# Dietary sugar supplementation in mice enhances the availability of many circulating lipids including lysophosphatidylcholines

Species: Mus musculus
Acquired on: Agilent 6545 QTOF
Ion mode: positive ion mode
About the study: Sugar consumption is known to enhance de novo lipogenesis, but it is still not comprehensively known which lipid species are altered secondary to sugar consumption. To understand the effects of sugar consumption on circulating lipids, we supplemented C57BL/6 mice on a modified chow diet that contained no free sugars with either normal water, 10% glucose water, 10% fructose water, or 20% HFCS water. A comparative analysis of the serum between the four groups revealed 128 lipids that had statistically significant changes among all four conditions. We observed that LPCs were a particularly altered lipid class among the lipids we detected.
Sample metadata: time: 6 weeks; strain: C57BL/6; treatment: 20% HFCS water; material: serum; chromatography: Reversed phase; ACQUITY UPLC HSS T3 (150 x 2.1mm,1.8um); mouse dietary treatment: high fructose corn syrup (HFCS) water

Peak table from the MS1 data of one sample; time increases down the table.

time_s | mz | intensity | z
1519 | 974.9 | 7.2e2 | 1
1519 | 1045.0 | 5.4e2 | 1
1520 | 948.9 | 5.3e2 | -
1520 | 1019.0 | 4.1e2 | 1
1520 | 526.4 | 3.5e2 | -
1521 | 1263.2 | 7.8e2 | 1
1521 | 949.9 | 3.8e2 | -
1522 | 836.6 | 2.9e2 | -
1525 | 788.5 | 2.9e2 | -
1525 | 283.3 | 1.3e3 | -
1525 | 864.5 | 3.5e2 | -
1526 | 429.4 | 5.0e2 | -
1526 | 488.4 | 4.0e2 | -
1526 | 530.4 | 2.8e2 | -
1526 | 744.5 | 2.7e2 | -
1527 | 482.4 | 3.5e2 | -
1527 | 283.3 | 1.2e3 | -
1527 | 766.5 | 2.8e2 | -
1528 | 529.4 | 7.1e2 | -
1528 | 502.4 | 5.8e2 | -
1528 | 908.6 | 4.3e2 | -
1530 | 515.4 | 1.3e3 | -
1530 | 488.4 | 3.3e2 | -
1531 | 239.2 | 4.7e2 | -
1532 | 515.4 | 1.5e3 | -
1534 | 656.4 | 2.8e2 | -
1535 | 722.5 | 2.7e2 | -
1537 | 1332.3 | 4.0e2 | -
1537 | 864.5 | 3.0e2 | -
1538 | 672.4 | 3.6e2 | -
1539 | 473.4 | 4.0e2 | -
1539 | 482.4 | 3.1e2 | -
1539 | 836.6 | 2.9e2 | -
1540 | 370.4 | 3.9e2 | -
1543 | 283.3 | 1.2e3 | -
1543 | 257.2 | 2.6e2 | -
1545 | 836.6 | 3.3e2 | -
1545 | 438.4 | 4.1e2 | -
1545 | 805.5 | 2.6e2 | -
1547 | 515.4 | 1.2e3 | -
1549 | 239.2 | 4.4e2 | -
1550 | 634.5 | 3.0e2 | -
1550 | 438.4 | 2.9e2 | -
1552 | 678.5 | 3.2e2 | -
1553 | 722.5 | 2.8e2 | -
1557 | 478.4 | 4.2e2 | -
1557 | 864.5 | 3.3e2 | -
1557 | 482.4 | 3.4e2 | -
1560 | 788.5 | 3.6e2 | -
1560 | 744.5 | 2.7e2 | -
1563 | 672.4 | 3.7e2 | -
1563 | 836.6 | 2.7e2 | -
1566 | 283.3 | 1.0e3 | -
1566 | 700.4 | 3.4e2 | -
1567 | 515.4 | 1.3e3 | -
1568 | 239.2 | 4.9e2 | -
1568 | 530.4 | 3.0e2 | -
1569 | 788.5 | 3.1e2 | -
1569 | 515.4 | 1.2e3 | -
1569 | 672.4 | 3.2e2 | -
1571 | 488.4 | 5.1e2 | -
1571 | 722.5 | 3.7e2 | -
1571 | 908.6 | 3.2e2 | -
1571 | 820.5 | 2.8e2 | -
1573 | 473.4 | 4.2e2 | -
1574 | 478.4 | 3.5e2 | -
1575 | 515.4 | 1.3e3 | -
1575 | 283.3 | 8.2e2 | -
1575 | 678.5 | 2.7e2 | -
1577 | 700.4 | 3.1e2 | -
1578 | 980.6 | 2.4e2 | -
1581 | 482.4 | 3.2e2 | -
1582 | 672.4 | 3.5e2 | -
1583 | 488.4 | 3.5e2 | -
1585 | 836.6 | 3.1e2 | -
1586 | 980.6 | 2.5e2 | -
1588 | 369.4 | 9.9e2 | 1
1589 | 239.2 | 5.4e2 | -
1589 | 482.4 | 3.2e2 | -
1590 | 478.4 | 3.1e2 | -
1590 | 936.6 | 4.6e2 | -
1592 | 283.3 | 1.0e3 | -
1595 | 283.3 | 9.2e2 | -
1595 | 700.4 | 3.5e2 | -
1599 | 526.4 | 3.4e2 | -
1599 | 482.4 | 2.9e2 | -
1602 | 820.5 | 3.0e2 | -
1603 | 722.5 | 2.4e2 | -
1604 | 283.3 | 1.1e3 | -
1604 | 836.6 | 2.9e2 | -
1604 | 482.4 | 3.2e2 | -
1605 | 478.4 | 3.8e2 | -
1606 | 672.4 | 3.4e2 | -
1606 | 788.5 | 2.5e2 | -
1607 | 936.6 | 3.0e2 | -
1608 | 792.6 | 3.1e2 | -
1608 | 678.5 | 2.7e2 | -
1608 | 744.5 | 3.3e2 | -
1613 | 283.3 | 7.7e2 | -
